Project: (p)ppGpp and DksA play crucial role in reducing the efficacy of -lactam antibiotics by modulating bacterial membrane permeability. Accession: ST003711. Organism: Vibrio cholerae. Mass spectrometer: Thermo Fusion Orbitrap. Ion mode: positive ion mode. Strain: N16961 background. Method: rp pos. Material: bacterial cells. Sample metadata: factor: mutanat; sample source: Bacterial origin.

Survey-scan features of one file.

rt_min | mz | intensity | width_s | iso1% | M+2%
6.01 | 163.148 | 5.8e3 | 16 | - | -
6.01 | 265.216 | 4.2e3 | 9 | - | -
6.01 | 220.178 | 3.6e3 | 12 | - | -
6.04 | 261.145 | 1.2e4 | 9 | - | -
6.04 | 137.030 | 5.0e3 | 18 | - | -
6.04 | 449.360 | 4.0e3 | 20 | - | -
6.04 | 299.247 | 3.9e3 | 20 | - | -
6.07 | 138.055 | 1.4e4 | 34 | - | -
6.07 | 159.065 | 7.0e3 | 177 | - | -
6.07 | 115.039 | 4.7e3 | 35 | - | -
6.07 | 218.183 | 4.6e3 | 32 | - | -
6.07 | 154.956 | 4.5e3 | 23 | - | -
6.10 | 305.157 | 3.0e4 | 7 | - | -
6.10 | 283.175 | 2.7e4 | 7 | - | -
6.10 | 183.102 | 1.2e4 | 108 | - | -
6.10 | 257.211 | 4.6e3 | 39 | - | -
6.10 | 207.159 | 4.4e3 | 9 | - | -
6.13 | 447.241 | 2.4e4 | 9 | - | -
6.13 | 300.199 | 1.1e4 | 7 | - | -
6.13 | 83.049 | 3.1e3 | 7 | - | -
6.16 | 241.180 | 6.6e3 | 147 | - | -
6.16 | 241.954 | 5.5e3 | 12 | - | -
6.16 | 430.089 | 4.8e3 | 55 | - | -
6.19 | 173.081 | 8.9e3 | 14 | - | -
6.19 | 449.122 | 4.9e3 | 16 | - | -
6.19 | 212.053 | 4.6e3 | 20 | - | -
6.19 | 464.130 | 3.1e3 | 21 | - | -
6.22 | 459.277 | 9.5e3 | 18 | - | -
6.22 | 145.050 | 6.2e3 | 106 | - | -
6.22 | 639.848 | 5.6e3 | 7 | - | -
6.22 | 152.969 | 5.0e3 | 71 | - | -
6.25 | 426.567 | 1.6e4 | 9 | 47 | -
6.25 | 215.089 | 1.1e4 | 7 | - | -
6.25 | 201.112 | 4.8e3 | 71 | - | -
6.25 | 195.099 | 4.5e3 | 50 | - | -
6.25 | 334.176 | 4.2e3 | 11 | - | -
6.25 | 110.060 | 3.3e3 | 23 | - | -
6.28 | 373.038 | 1.8e4 | 9 | - | -
6.28 | 465.703 | 1.6e4 | 7 | - | -
6.28 | 368.083 | 8.6e3 | 7 | - | -
6.28 | 448.577 | 8.2e3 | 25 | - | -
6.28 | 150.006 | 5.8e3 | 126 | - | -
6.28 | 81.053 | 5.2e3 | 21 | - | -
6.28 | 104.071 | 4.8e3 | 16 | - | -
6.31 | 477.146 | 2.8e4 | 305 | - | -
6.31 | 153.034 | 2.5e4 | 208 | - | -
6.31 | 388.836 | 1.9e4 | 16 | 70 | -
6.31 | 422.232 | 1.2e4 | 7 | - | -
6.31 | 600.175 | 6.6e3 | 7 | - | -
6.31 | 149.096 | 5.6e3 | 52 | - | -
6.31 | 211.206 | 5.5e3 | 78 | - | -
6.31 | 390.111 | 4.3e3 | 18 | - | -
6.34 | 238.079 | 6.4e3 | 231 | - | -
6.34 | 136.076 | 6.1e3 | 60 | - | -
6.34 | 211.133 | 5.5e3 | 76 | - | -
6.34 | 168.008 | 5.4e3 | 34 | - | -
6.34 | 82.945 | 5.2e3 | 16 | - | -
6.34 | 243.232 | 5.1e3 | 41 | - | -
6.34 | 143.997 | 5.0e3 | 55 | - | -
6.34 | 185.006 | 4.2e3 | 20 | - | -
6.34 | 449.360 | 3.7e3 | 9 | - | -
6.37 | 429.234 | 2.1e4 | 7 | - | -
6.37 | 173.079 | 5.4e3 | 82 | - | -
6.37 | 278.184 | 4.7e3 | 28 | - | -
6.37 | 164.980 | 4.1e3 | 25 | - | -
6.40 | 417.549 | 1.8e4 | 11 | - | -
6.40 | 251.201 | 5.0e3 | 28 | - | -
6.40 | 158.081 | 4.8e3 | 23 | - | -
6.40 | 134.959 | 4.3e3 | 12 | - | -
6.40 | 203.059 | 3.9e3 | 12 | - | -
6.43 | 393.083 | 1.0e4 | 227 | - | -
6.43 | 305.269 | 9.2e3 | 266 | - | -
6.43 | 159.969 | 5.2e3 | 44 | - | -
6.43 | 256.079 | 4.5e3 | 16 | - | -
6.43 | 153.007 | 4.5e3 | 34 | - | -
6.43 | 299.079 | 4.5e3 | 21 | - | -
6.43 | 145.086 | 4.4e3 | 11 | - | -
6.43 | 137.060 | 4.2e3 | 20 | - | -
6.43 | 163.018 | 3.7e3 | 18 | - | -
6.43 | 131.961 | 3.7e3 | 23 | - | -
6.46 | 455.407 | 9.1e3 | 170 | - | -
6.46 | 177.992 | 4.7e3 | 16 | - | -
6.46 | 175.111 | 3.9e3 | 11 | - | -
6.46 | 193.122 | 3.4e3 | 14 | - | -
6.48 | 417.234 | 1.5e4 | 9 | - | -
6.48 | 215.164 | 1.5e4 | 532 | - | -
6.48 | 169.086 | 1.2e4 | 35 | - | -
6.48 | 201.149 | 1.0e4 | 321 | - | -
6.48 | 195.123 | 7.1e3 | 46 | - | -
6.48 | 165.127 | 5.9e3 | 30 | - | -
6.48 | 226.159 | 5.8e3 | 135 | - | -
6.48 | 375.095 | 5.2e3 | 27 | - | -
6.48 | 164.136 | 4.9e3 | 44 | - | -
6.48 | 154.956 | 4.8e3 | 18 | - | -
6.51 | 265.155 | 2.2e4 | 7 | - | -
6.51 | 543.793 | 2.0e4 | 9 | - | -
6.51 | 595.825 | 1.7e4 | 11 | 76 | -
6.51 | 273.095 | 1.3e4 | 9 | - | -
6.51 | 177.164 | 1.2e4 | 503 | - | -
6.51 | 234.946 | 4.7e3 | 21 | - | -
6.54 | 514.221 | 1.8e4 | 7 | - | -
6.54 | 512.277 | 1.4e4 | 5 | - | -
6.54 | 191.068 | 8.3e3 | 19 | - | -
6.54 | 502.265 | 7.3e3 | 11 | - | -
6.54 | 141.066 | 5.2e3 | 27 | - | -
6.54 | 172.141 | 4.6e3 | 12 | - | -
6.54 | 179.106 | 4.5e3 | 39 | - | -
6.54 | 167.023 | 4.5e3 | 19 | - | -
6.54 | 160.097 | 4.5e3 | 21 | - | -
6.57 | 349.183 | 3.8e4 | 5 | - | -
6.57 | 344.228 | 3.1e4 | 7 | - | -
6.57 | 327.201 | 2.8e4 | 7 | - | -
6.57 | 255.196 | 7.8e3 | 37 | - | -
6.57 | 216.129 | 5.7e3 | 14 | - | -
6.57 | 237.185 | 5.1e3 | 23 | - | -
6.57 | 181.050 | 4.9e3 | 35 | - | -
6.57 | 117.102 | 4.6e3 | 48 | - | -
6.57 | 134.038 | 4.5e3 | 28 | - | -
6.57 | 100.039 | 4.0e3 | 21 | - | -
6.60 | 678.343 | 1.8e4 | 7 | - | -
6.60 | 360.213 | 1.7e4 | 9 | - | -
6.60 | 521.780 | 1.4e4 | 11 | 49 | -
6.60 | 306.243 | 5.4e3 | 87 | - | -
6.60 | 137.030 | 4.7e3 | 27 | - | -
6.63 | 288.225 | 8.2e3 | 332 | - | -
6.63 | 118.050 | 6.8e3 | 360 | - | -
6.63 | 220.178 | 5.8e3 | 12 | - | -
6.63 | 178.964 | 5.4e3 | 11 | - | -
6.63 | 105.040 | 4.9e3 | 62 | - | -
6.63 | 520.139 | 4.6e3 | 12 | - | -
6.66 | 165.091 | 1.8e4 | 25 | - | -
6.66 | 136.105 | 6.5e3 | 225 | - | -
6.66 | 163.148 | 5.4e3 | 32 | - | -
6.66 | 225.148 | 4.8e3 | 18 | - | -
6.69 | 587.340 | 1.4e4 | 7 | - | -
6.69 | 593.158 | 9.2e3 | 516 | - | -
6.69 | 227.164 | 6.8e3 | 172 | - | -
6.69 | 356.069 | 5.7e3 | 12 | - | -
6.69 | 159.969 | 4.7e3 | 12 | - | -
6.72 | 414.897 | 3.2e4 | 7 | 67 | -
6.72 | 198.985 | 2.7e4 | 215 | - | -
6.72 | 332.218 | 2.6e4 | 7 | - | -
6.72 | 651.789 | 2.0e4 | 7 | 46 | -
6.72 | 128.071 | 7.7e3 | 296 | - | -
6.75 | 591.591 | 3.3e4 | 7 | 98 | -
6.75 | 143.070 | 1.5e4 | 37 | - | -
6.75 | 185.078 | 1.1e4 | 12 | - | -
6.75 | 72.045 | 1.1e4 | 282 | - | -
6.75 | 86.060 | 7.5e3 | 302 | - | -
6.75 | 307.716 | 6.2e3 | 7 | - | -
6.75 | 142.949 | 5.9e3 | 21 | - | -
6.75 | 197.115 | 5.4e3 | 71 | - | -
6.78 | 450.556 | 3.9e4 | 9 | 71 | -
6.78 | 328.223 | 3.1e4 | 7 | - | -
6.78 | 181.029 | 2.1e4 | 186 | - | -
6.78 | 225.182 | 1.2e4 | 261 | - | -
6.81 | 746.389 | 2.8e4 | 5 | - | -
6.81 | 171.099 | 1.7e4 | 11 | - | -
6.81 | 147.014 | 9.8e3 | 163 | - | -
6.81 | 181.041 | 7.8e3 | 9 | - | -
6.81 | 165.052 | 6.3e3 | 35 | - | -
6.81 | 168.008 | 5.3e3 | 27 | - | -
6.81 | 115.038 | 5.0e3 | 27 | - | -
6.84 | 392.218 | 1.8e4 | 7 | - | -
6.84 | 141.091 | 1.5e4 | 124 | - | -
6.84 | 255.172 | 9.9e3 | 215 | - | -
6.84 | 193.084 | 5.8e3 | 14 | - | -
6.84 | 209.078 | 5.7e3 | 11 | - | -
6.84 | 76.039 | 5.3e3 | 41 | - | -
6.84 | 172.141 | 4.5e3 | 27 | - | -
6.84 | 159.982 | 4.4e3 | 44 | - | -
6.84 | 280.097 | 4.2e3 | 16 | - | -
6.84 | 279.272 | 3.9e3 | 32 | - | -
6.87 | 707.862 | 1.7e4 | 11 | 77 | -
6.87 | 125.060 | 1.5e4 | 87 | - | -
6.87 | 131.070 | 7.0e3 | 162 | - | -
6.87 | 208.178 | 6.5e3 | 270 | - | -
6.87 | 257.136 | 5.4e3 | 18 | - | -
6.87 | 129.054 | 4.6e3 | 14 | - | -
6.87 | 199.097 | 4.0e3 | 16 | - | -
6.90 | 346.197 | 2.0e4 | 7 | - | -
6.90 | 149.997 | 8.9e3 | 133 | - | -
6.90 | 145.086 | 6.2e3 | 46 | - | -
6.90 | 239.089 | 5.2e3 | 41 | - | -
6.90 | 302.207 | 4.6e3 | 11 | - | -
6.90 | 239.076 | 4.3e3 | 18 | - | -
6.90 | 181.086 | 3.9e3 | 14 | - | -
6.90 | 138.989 | 3.8e3 | 12 | - | -
6.93 | 505.229 | 2.0e4 | 9 | - | -
6.93 | 644.655 | 1.7e4 | 5 | - | -
6.93 | 178.964 | 4.2e3 | 14 | - | -
6.93 | 235.190 | 3.8e3 | 18 | - | -
6.96 | 148.976 | 2.2e4 | 32 | - | -
6.96 | 359.229 | 2.1e4 | 7 | - | -
6.96 | 135.044 | 1.5e4 | 21 | - | -
6.96 | 157.026 | 7.5e3 | 9 | - | -
6.96 | 256.079 | 6.6e3 | 39 | - | -
6.96 | 179.106 | 5.2e3 | 23 | - | -
6.96 | 136.076 | 4.9e3 | 16 | - | -
6.96 | 217.032 | 4.7e3 | 18 | - | -
6.96 | 187.071 | 3.9e3 | 11 | - | -
6.96 | 216.129 | 3.7e3 | 11 | - | -
6.99 | 518.282 | 2.6e4 | 11 | - | -
6.99 | 531.213 | 1.7e4 | 7 | - | -
6.99 | 269.212 | 1.6e4 | 284 | - | -
6.99 | 416.213 | 1.3e4 | 7 | - | -
6.99 | 488.271 | 1.3e4 | 9 | - | -
6.99 | 421.168 | 1.0e4 | 7 | - | -
6.99 | 195.063 | 7.5e3 | 12 | - | -
6.99 | 194.147 | 3.7e3 | 14 | - | -
7.02 | 711.373 | 1.8e4 | 9 | 57 | -
7.02 | 360.195 | 5.8e3 | 16 | - | -
7.02 | 139.050 | 5.5e3 | 98 | - | -
7.02 | 243.195 | 5.3e3 | 14 | - | -
7.02 | 302.144 | 5.1e3 | 32 | - | -
7.02 | 594.158 | 4.9e3 | 21 | - | -
7.05 | 245.186 | 3.7e4 | 7 | - | -
7.05 | 533.726 | 3.2e4 | 5 | - | -
7.05 | 443.287 | 1.9e4 | 7 | - | -
7.05 | 157.086 | 1.3e4 | 247 | - | -
7.05 | 165.091 | 1.3e4 | 12 | - | -
7.05 | 313.214 | 7.9e3 | 51 | - | -
7.05 | 205.122 | 6.9e3 | 227 | - | -
7.05 | 143.997 | 4.9e3 | 66 | - | -
7.05 | 520.139 | 4.7e3 | 21 | - | -
7.05 | 175.111 | 4.6e3 | 11 | - | -
7.08 | 432.516 | 7.7e3 | 14 | - | -
7.08 | 203.179 | 7.6e3 | 229 | - | -
7.08 | 81.053 | 6.7e3 | 14 | - | -
7.08 | 171.063 | 6.0e3 | 23 | - | -
7.08 | 203.128 | 5.7e3 | 131 | - | -
7.08 | 116.017 | 5.4e3 | 43 | - | -
7.08 | 115.038 | 4.8e3 | 23 | - | -
7.08 | 192.944 | 4.2e3 | 11 | - | -
7.08 | 112.076 | 3.4e3 | 9 | - | -
7.11 | 551.798 | 2.2e4 | 11 | 52 | -
7.11 | 209.115 | 1.8e4 | 12 | - | -
7.11 | 479.143 | 6.9e3 | 216 | - | -
7.11 | 167.068 | 6.7e3 | 112 | - | -
7.11 | 104.071 | 4.6e3 | 55 | - | -
7.11 | 289.237 | 4.4e3 | 18 | - | -
7.11 | 153.052 | 3.9e3 | 16 | - | -
7.13 | 399.128 | 2.4e4 | 5 | - | -
7.13 | 412.240 | 1.3e4 | 5 | - | -
7.13 | 502.287 | 1.2e4 | 9 | - | -
7.13 | 171.102 | 1.0e4 | 46 | - | -
7.13 | 214.090 | 7.8e3 | 199 | - | -
7.13 | 137.060 | 6.6e3 | 35 | - | -
7.13 | 207.159 | 5.4e3 | 66 | - | -
7.13 | 153.007 | 4.6e3 | 34 | - | -
7.16 | 169.122 | 1.6e4 | 422 | - | -
7.16 | 400.250 | 1.3e4 | 5 | - | -
7.16 | 417.234 | 9.5e3 | 7 | - | -
7.16 | 574.262 | 9.3e3 | 9 | - | -
7.16 | 342.239 | 8.2e3 | 16 | - | -
7.19 | 318.181 | 3.8e4 | 7 | - | -
7.19 | 647.361 | 6.3e3 | 7 | - | -
7.19 | 151.975 | 5.2e3 | 37 | - | -
7.19 | 197.117 | 4.4e3 | 14 | - | -
7.19 | 199.097 | 3.8e3 | 12 | - | -
7.22 | 583.304 | 1.7e4 | 9 | - | -
7.22 | 583.973 | 1.0e4 | 5 | - | -
7.22 | 506.268 | 1.0e4 | 7 | - | -
7.22 | 119.086 | 5.7e3 | 35 | - | -
7.22 | 249.185 | 4.9e3 | 16 | - | -
7.22 | 193.122 | 4.3e3 | 30 | - | -
7.25 | 437.236 | 3.7e4 | 7 | - | -
7.25 | 235.094 | 1.1e4 | 12 | - | -
7.25 | 185.081 | 9.3e3 | 16 | - | -
7.25 | 250.103 | 5.5e3 | 11 | - | -
7.25 | 242.220 | 4.5e3 | 14 | - | -
7.28 | 127.075 | 2.9e4 | 121 | - | -
7.28 | 205.086 | 1.5e4 | 218 | - | -
7.28 | 205.012 | 9.5e3 | 151 | - | -
7.28 | 178.035 | 4.5e3 | 11 | - | -
7.28 | 126.055 | 4.3e3 | 11 | - | -
7.28 | 141.066 | 4.2e3 | 41 | - | -
7.28 | 305.252 | 4.2e3 | 14 | - | -
7.28 | 313.199 | 4.0e3 | 14 | - | -
7.31 | 374.229 | 3.8e4 | 5 | - | -
7.31 | 120.981 | 1.5e4 | 295 | - | -
7.31 | 431.250 | 1.2e4 | 11 | - | -
7.31 | 451.218 | 8.9e3 | 7 | - | -
7.31 | 421.903 | 8.1e3 | 7 | - | -
7.31 | 379.725 | 8.0e3 | 7 | - | -
7.31 | 348.159 | 6.1e3 | 44 | - | -
7.31 | 152.969 | 6.0e3 | 14 | - | -
7.31 | 520.139 | 4.3e3 | 16 | - | -
7.31 | 175.111 | 3.8e3 | 12 | - | -
7.31 | 151.148 | 3.8e3 | 14 | - | -
7.34 | 601.259 | 3.0e4 | 7 | 65 | -
7.34 | 540.290 | 2.2e4 | 5 | - | -
7.34 | 380.182 | 2.2e4 | 9 | - | -
7.34 | 413.276 | 1.1e4 | 14 | - | -
7.34 | 81.017 | 5.9e3 | 21 | - | -
7.34 | 187.071 | 4.8e3 | 14 | - | -
7.37 | 717.357 | 1.0e4 | 7 | - | -
7.37 | 215.143 | 7.2e3 | 11 | - | -
7.37 | 137.030 | 6.0e3 | 37 | - | -
7.37 | 136.105 | 5.8e3 | 53 | - | -
7.37 | 223.130 | 4.8e3 | 18 | - | -
7.37 | 159.969 | 4.0e3 | 18 | - | -
7.40 | 129.091 | 1.9e4 | 495 | - | -
7.40 | 486.292 | 1.5e4 | 5 | - | -
7.40 | 213.073 | 1.3e4 | 20 | - | -
7.40 | 250.903 | 6.1e3 | 37 | - | -
7.40 | 81.053 | 5.0e3 | 41 | - | -
7.43 | 256.235 | 1.2e4 | 169 | - | -
7.43 | 449.917 | 7.8e3 | 7 | - | -
7.43 | 372.106 | 7.4e3 | 14 | - | -
7.43 | 113.019 | 7.1e3 | 192 | - | -
7.43 | 211.094 | 4.3e3 | 16 | - | -
7.46 | 714.858 | 3.2e4 | 7 | 60 | -
7.46 | 628.981 | 2.6e4 | 5 | 92 | -
7.46 | 602.340 | 1.4e4 | 7 | - | -
7.46 | 209.190 | 1.0e4 | 263 | - | -
7.46 | 279.120 | 6.8e3 | 18 | - | -
7.46 | 181.002 | 6.0e3 | 126 | - | -
7.46 | 181.086 | 4.3e3 | 20 | - | -
7.49 | 205.086 | 1.4e4 | 25 | - | -
7.49 | 182.081 | 1.0e4 | 7 | - | -
7.49 | 185.081 | 9.8e3 | 7 | - | -
7.49 | 217.047 | 9.6e3 | 12 | - | -
7.49 | 88.084 | 8.4e3 | 137 | - | -
7.49 | 469.099 | 5.5e3 | 35 | - | -
7.52 | 334.726 | 1.8e4 | 11 | 40 | -
7.52 | 136.076 | 7.4e3 | 25 | - | -
7.52 | 229.180 | 6.2e3 | 179 | - | -
7.52 | 237.185 | 5.7e3 | 23 | - | -
7.52 | 219.028 | 4.8e3 | 34 | - | -
7.52 | 144.948 | 4.3e3 | 20 | - | -
7.55 | 682.846 | 3.4e4 | 5 | - | -
7.55 | 526.593 | 2.0e4 | 5 | - | -
7.55 | 601.325 | 1.7e4 | 5 | - | -
7.55 | 223.206 | 1.4e4 | 519 | - | -
7.55 | 302.207 | 8.2e3 | 7 | - | -
7.55 | 116.107 | 6.9e3 | 349 | - | -
7.55 | 311.256 | 4.2e3 | 23 | - | -
7.58 | 431.287 | 1.3e4 | 7 | - | -
7.58 | 191.068 | 9.4e3 | 12 | - | -
7.58 | 171.101 | 8.9e3 | 28 | - | -
7.61 | 869.952 | 2.8e4 | 7 | 85 | -
7.61 | 360.213 | 2.4e4 | 14 | - | -
7.61 | 425.276 | 1.4e4 | 7 | - | -
7.61 | 141.091 | 1.3e4 | 12 | - | -
7.61 | 123.003 | 1.2e4 | 145 | - | -
7.61 | 163.148 | 6.1e3 | 28 | - | -
7.64 | 525.288 | 3.8e4 | 9 | - | -
7.64 | 444.245 | 3.1e4 | 5 | - | -
7.64 | 342.239 | 1.9e4 | 11 | - | -
7.64 | 153.091 | 1.9e4 | 96 | - | -
7.64 | 173.081 | 5.9e3 | 32 | - | -
7.64 | 255.196 | 4.9e3 | 48 | - | -
7.67 | 148.976 | 2.2e4 | 25 | - | -
7.67 | 175.073 | 6.3e3 | 9 | - | -
7.70 | 262.074 | 2.5e4 | 7 | - | -
7.70 | 284.056 | 1.5e4 | 7 | - | -
7.70 | 606.672 | 9.1e3 | 7 | - | -
7.70 | 201.112 | 6.1e3 | 18 | - | -
7.70 | 134.038 | 4.6e3 | 34 | - | -
7.70 | 199.097 | 4.4e3 | 14 | - | -
7.73 | 155.070 | 4.7e3 | 20 | - | -
7.76 | 457.248 | 2.7e4 | 7 | - | -
7.76 | 658.365 | 2.4e4 | 5 | - | -
7.76 | 88.991 | 8.8e3 | 129 | - | -
7.76 | 203.128 | 7.1e3 | 25 | - | -
7.76 | 151.075 | 7.1e3 | 35 | - | -
7.76 | 302.145 | 6.3e3 | 34 | - | -
7.76 | 172.979 | 5.9e3 | 32 | - | -
7.76 | 181.086 | 4.9e3 | 14 | - | -
7.79 | 564.359 | 3.5e4 | 5 | - | -
7.79 | 183.063 | 2.9e4 | 9 | - | -
7.79 | 197.078 | 2.8e4 | 11 | - | -
7.79 | 569.314 | 2.3e4 | 7 | - | -
7.79 | 547.333 | 2.1e4 | 5 | - | -
7.79 | 394.197 | 2.0e4 | 7 | - | -
7.79 | 346.234 | 1.5e4 | 7 | - | -
7.79 | 112.120 | 9.3e3 | 295 | - | -
7.79 | 128.107 | 7.0e3 | 138 | - | -
7.79 | 606.338 | 7.0e3 | 18 | - | -
7.79 | 139.050 | 5.0e3 | 12 | - | -
7.79 | 167.023 | 4.7e3 | 18 | - | -
7.81 | 205.086 | 1.1e4 | 7 | - | -
7.81 | 341.266 | 5.5e3 | 25 | - | -
7.81 | 256.079 | 4.0e3 | 9 | - | -
7.84 | 177.112 | 2.5e4 | 11 | - | -
7.84 | 218.028 | 1.2e4 | 18 | - | -
7.84 | 131.107 | 9.2e3 | 18 | - | -
7.84 | 374.229 | 8.5e3 | 9 | - | -
7.84 | 185.081 | 7.7e3 | 11 | - | -
7.84 | 102.009 | 5.7e3 | 18 | - | -
7.84 | 242.220 | 4.2e3 | 14 | - | -
7.87 | 574.327 | 2.4e4 | 5 | - | -
7.90 | 193.084 | 1.9e4 | 9 | - | -
7.90 | 122.009 | 8.3e3 | 20 | - | -
7.90 | 711.900 | 8.2e3 | 14 | - | -
7.90 | 376.223 | 7.3e3 | 11 | - | -
7.90 | 253.253 | 5.2e3 | 34 | - | -
7.90 | 519.209 | 4.9e3 | 11 | - | -
7.93 | 630.983 | 3.9e4 | 7 | 138 | -
